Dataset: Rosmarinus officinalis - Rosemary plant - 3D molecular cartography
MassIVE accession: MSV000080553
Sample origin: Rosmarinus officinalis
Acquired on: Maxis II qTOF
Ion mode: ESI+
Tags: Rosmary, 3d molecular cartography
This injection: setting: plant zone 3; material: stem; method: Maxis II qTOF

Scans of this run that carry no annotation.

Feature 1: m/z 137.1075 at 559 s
ions <- data.frame(mz = c(95.0570, 137.1055),
  intensity = c(15, 100))

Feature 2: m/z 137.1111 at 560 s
ions <- data.frame(mz = c(96.0798, 135.0501, 137.1095),
  intensity = c(9, 7, 100))

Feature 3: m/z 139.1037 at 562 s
ions <- data.frame(mz = c(136.8371),
  intensity = c(100))

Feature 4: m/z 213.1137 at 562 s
ions <- data.frame(mz = c(196.0951, 213.1141),
  intensity = c(11, 100))

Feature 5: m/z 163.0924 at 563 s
ions <- data.frame(mz = c(105.0685, 135.0616),
  intensity = c(59, 100))

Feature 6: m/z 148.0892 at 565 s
ions <- data.frame(mz = c(80.9507, 123.9800, 148.0860),
  intensity = c(16, 13, 100))

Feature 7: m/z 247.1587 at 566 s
ions <- data.frame(mz = c(91.0509, 124.0866, 125.0892, 148.0854, 149.0846, 165.1137, 172.0410, 205.1210, 206.1359),
  intensity = c(2, 100, 2, 13, 1, 8, 2, 2, 1))

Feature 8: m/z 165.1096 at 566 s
ions <- data.frame(mz = c(83.0605, 124.0861, 148.0989, 165.1134),
  intensity = c(5, 23, 27, 100))

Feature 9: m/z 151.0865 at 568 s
ions <- data.frame(mz = c(118.9653),
  intensity = c(100))

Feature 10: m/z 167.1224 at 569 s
ions <- data.frame(mz = c(124.0844, 125.0880, 126.1301, 142.0627),
  intensity = c(18, 100, 23, 21))

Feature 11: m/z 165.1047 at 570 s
ions <- data.frame(mz = c(123.0878, 124.0734, 125.0652, 138.1005, 148.0888, 148.1183),
  intensity = c(63, 80, 64, 54, 100, 47))

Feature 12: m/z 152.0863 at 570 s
ions <- data.frame(mz = c(110.0719, 111.0685),
  intensity = c(94, 100))

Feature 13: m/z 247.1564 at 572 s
ions <- data.frame(mz = c(103.8596, 123.9981, 124.0379, 124.0864, 125.0852, 136.9232, 146.0737, 148.0865, 158.9751, 165.1176, 189.1098, 205.1075, 206.1366, 229.2324),
  intensity = c(3, 3, 3, 100, 3, 1, 3, 10, 4, 10, 2, 1, 3, 2))

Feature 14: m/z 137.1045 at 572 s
ions <- data.frame(mz = c(109.0818, 137.1067),
  intensity = c(12, 100))

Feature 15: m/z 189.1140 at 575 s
ions <- data.frame(mz = c(107.0583, 123.0896, 174.1126, 189.1124),
  intensity = c(12, 16, 14, 100))

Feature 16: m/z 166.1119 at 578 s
ions <- data.frame(mz = c(80.9457, 124.0863, 125.0811, 125.1076, 149.0840),
  intensity = c(2, 100, 19, 3, 10))

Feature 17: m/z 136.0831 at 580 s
ions <- data.frame(mz = c(109.0798, 117.9583),
  intensity = c(45, 100))

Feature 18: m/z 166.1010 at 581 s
ions <- data.frame(mz = c(124.0866, 125.0831, 150.1454, 166.0975),
  intensity = c(62, 18, 1, 100))

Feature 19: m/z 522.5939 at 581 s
ions <- data.frame(mz = c(454.9097, 468.0414, 522.5999),
  intensity = c(8, 7, 100))

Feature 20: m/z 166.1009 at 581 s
ions <- data.frame(mz = c(108.0544, 115.9769, 116.0047, 123.0965, 124.0874, 124.8563, 125.0775, 125.9181, 126.8724, 142.0745, 148.0844, 149.0698, 166.0974),
  intensity = c(3, 2, 4, 3, 45, 1, 6, 1, 1, 3, 3, 5, 100))

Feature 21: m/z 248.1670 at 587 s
ions <- data.frame(mz = c(80.9473, 124.0877, 125.0867, 166.1118, 190.1143),
  intensity = c(30, 82, 100, 27, 11))

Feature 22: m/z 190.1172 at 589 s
ions <- data.frame(mz = c(80.0482, 148.9271, 190.1206),
  intensity = c(19, 14, 100))

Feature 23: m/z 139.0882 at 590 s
ions <- data.frame(mz = c(97.0755, 122.0947, 139.0873),
  intensity = c(10, 11, 100))

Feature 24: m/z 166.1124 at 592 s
ions <- data.frame(mz = c(80.9454, 123.0896, 124.0266, 124.0860, 124.1417, 125.0765, 136.1378, 147.9341, 148.0816),
  intensity = c(20, 12, 20, 100, 4, 56, 5, 12, 16))

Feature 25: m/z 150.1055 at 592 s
ions <- data.frame(mz = c(133.0771),
  intensity = c(100))

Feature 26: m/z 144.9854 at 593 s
ions <- data.frame(mz = c(86.0439, 103.9550, 105.8893, 108.1246, 121.8842, 121.9666, 121.9961, 122.9686, 130.8781, 131.9615, 144.9822),
  intensity = c(3, 16, 1, 2, 2, 100, 2, 2, 1, 21, 80))

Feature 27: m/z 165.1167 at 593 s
ions <- data.frame(mz = c(94.9389, 107.0606, 123.0945, 124.0857, 148.0878, 165.1130),
  intensity = c(5, 2, 9, 11, 13, 100))

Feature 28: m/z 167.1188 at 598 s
ions <- data.frame(mz = c(125.0898, 149.0854),
  intensity = c(100, 19))

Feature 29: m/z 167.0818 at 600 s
ions <- data.frame(mz = c(84.0478, 121.0761, 124.1048, 125.0819),
  intensity = c(23, 18, 18, 100))

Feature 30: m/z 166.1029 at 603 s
ions <- data.frame(mz = c(84.0458, 106.9107, 108.0421, 124.0885, 125.0852, 125.9160, 133.0341, 149.0805),
  intensity = c(6, 8, 6, 100, 35, 5, 2, 8))

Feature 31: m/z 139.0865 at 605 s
ions <- data.frame(mz = c(139.0415, 139.0910, 139.0998, 139.1207),
  intensity = c(4, 100, 78, 54))

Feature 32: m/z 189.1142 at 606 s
ions <- data.frame(mz = c(148.0460, 148.0847, 165.9509, 165.9868, 166.0124, 172.1124, 189.1166),
  intensity = c(29, 19, 19, 20, 32, 34, 100))

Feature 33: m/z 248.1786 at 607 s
ions <- data.frame(mz = c(124.0867, 149.0740, 190.1212, 192.0365),
  intensity = c(100, 19, 30, 5))

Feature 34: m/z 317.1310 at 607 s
ions <- data.frame(mz = c(107.9683, 123.0951),
  intensity = c(73, 100))

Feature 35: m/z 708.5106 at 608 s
ions <- data.frame(mz = c(327.0800, 363.1695, 383.1447, 439.2011, 495.2634, 538.0775, 538.8109, 551.3237, 607.3945, 663.4553),
  intensity = c(53, 19, 21, 17, 100, 30, 5, 22, 32, 28))

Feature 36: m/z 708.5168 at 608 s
ions <- data.frame(mz = c(383.1534, 383.8424, 439.2104, 495.2735, 551.3384, 607.3983, 663.4619, 664.4506, 667.3388, 703.2710, 704.6846),
  intensity = c(11, 10, 17, 100, 73, 54, 81, 12, 4, 7, 14))

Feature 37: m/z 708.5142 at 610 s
ions <- data.frame(mz = c(287.6981, 327.0664, 439.2056, 495.2675, 495.2760, 495.4612, 495.7843, 551.3173, 607.3988, 607.4614, 608.8292, 612.7302, 663.3578, 663.4590, 663.8494, 664.4509, 708.5202),
  intensity = c(7, 9, 24, 61, 49, 4, 7, 23, 32, 8, 5, 4, 5, 100, 13, 25, 53))

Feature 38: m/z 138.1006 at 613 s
ions <- data.frame(mz = c(121.0707, 123.0650, 138.1009),
  intensity = c(5, 12, 100))

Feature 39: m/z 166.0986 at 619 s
ions <- data.frame(mz = c(81.0426, 119.0635, 123.9522, 124.0866, 125.0809, 140.0588, 166.0997),
  intensity = c(8, 3, 10, 85, 15, 7, 100))

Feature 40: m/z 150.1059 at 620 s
ions <- data.frame(mz = c(82.9453, 91.0536, 123.0905, 133.0758, 150.1058),
  intensity = c(8, 14, 9, 13, 100))

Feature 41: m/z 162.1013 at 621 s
ions <- data.frame(mz = c(95.0613, 115.9601, 135.9924, 149.9607, 162.1032),
  intensity = c(10, 12, 14, 18, 100))

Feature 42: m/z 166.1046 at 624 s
ions <- data.frame(mz = c(81.0531, 106.0758, 124.0863, 125.0787, 125.0965, 148.0871, 149.0830),
  intensity = c(11, 9, 100, 10, 9, 16, 8))

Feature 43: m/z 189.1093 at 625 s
ions <- data.frame(mz = c(129.9635, 147.0872, 149.0029, 189.1133),
  intensity = c(21, 11, 18, 100))
